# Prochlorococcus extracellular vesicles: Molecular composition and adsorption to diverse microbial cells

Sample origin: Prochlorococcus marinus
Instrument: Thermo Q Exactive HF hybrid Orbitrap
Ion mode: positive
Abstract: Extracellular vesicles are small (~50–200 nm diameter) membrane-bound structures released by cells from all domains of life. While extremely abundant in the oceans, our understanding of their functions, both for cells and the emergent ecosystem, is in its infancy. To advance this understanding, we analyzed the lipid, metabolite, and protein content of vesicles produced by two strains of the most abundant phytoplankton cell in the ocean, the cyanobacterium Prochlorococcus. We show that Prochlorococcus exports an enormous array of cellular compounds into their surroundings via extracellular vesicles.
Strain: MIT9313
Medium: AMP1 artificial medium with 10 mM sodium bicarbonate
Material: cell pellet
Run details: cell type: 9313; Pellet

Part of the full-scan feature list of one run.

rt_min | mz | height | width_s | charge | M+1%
9.58 | 137.046 | 1.1e5 | 12 | - | -
9.59 | 155.070 | 8.0e5 | 11 | 1 | 6
9.59 | 112.051 | 5.1e5 | 12 | - | -
9.59 | 190.107 | 4.7e5 | 18 | - | -
9.59 | 126.078 | 3.1e5 | 13 | - | -
9.59 | 109.051 | 2.6e5 | 11 | - | -
9.59 | 176.071 | 1.5e5 | 21 | - | -
9.59 | 98.059 | 9.6e4 | 10 | - | -
9.61 | 335.145 | 1.4e5 | 9 | - | -
9.61 | 95.024 | 1.2e5 | 17 | - | -
9.62 | 313.545 | 6.8e4 | 9 | - | -
9.64 | 234.097 | 1.2e5 | 8 | - | -
9.65 | 140.011 | 1.3e5 | 24 | - | -
9.67 | 85.077 | 8.2e5 | 6 | - | -
9.67 | 156.984 | 2.2e5 | 77 | - | -
9.67 | 142.119 | 7.8e4 | 7 | - | -
9.67 | 182.021 | 6.9e4 | 18 | - | -
9.68 | 98.985 | 8.3e4 | 25 | - | -
9.68 | 212.020 | 7.1e4 | 35 | - | -
9.70 | 230.047 | 1.4e5 | 50 | - | -
9.70 | 344.074 | 8.8e4 | 17 | - | -
9.72 | 234.041 | 7.8e4 | 49 | - | -
9.72 | 716.561 | 7.0e4 | 19 | - | -
9.73 | 603.066 | 2.5e5 | 38 | - | -
9.75 | 337.051 | 1.3e5 | 24 | - | -
9.76 | 425.176 | 4.4e5 | 39 | - | -
9.76 | 94.546 | 1.0e5 | 19 | - | -
9.78 | 122.071 | 5.3e5 | 8 | - | -
9.78 | 155.010 | 8.7e4 | 25 | - | -
9.78 | 158.981 | 8.2e4 | 69 | - | -
9.79 | 218.113 | 7.8e5 | 10 | 1 | 10
9.79 | 119.049 | 2.6e5 | 9 | - | -
9.79 | 91.055 | 2.5e5 | 10 | - | -
9.79 | 95.050 | 9.8e4 | 9 | - | -
9.79 | 199.048 | 9.5e4 | 22 | - | -
9.81 | 165.055 | 8.3e5 | 9 | 1 | 10
9.81 | 123.044 | 4.6e5 | 9 | 1 | 9
9.81 | 361.100 | 3.7e5 | 20 | - | -
9.81 | 147.044 | 2.1e5 | 8 | - | -
9.81 | 223.108 | 1.6e5 | 10 | - | -
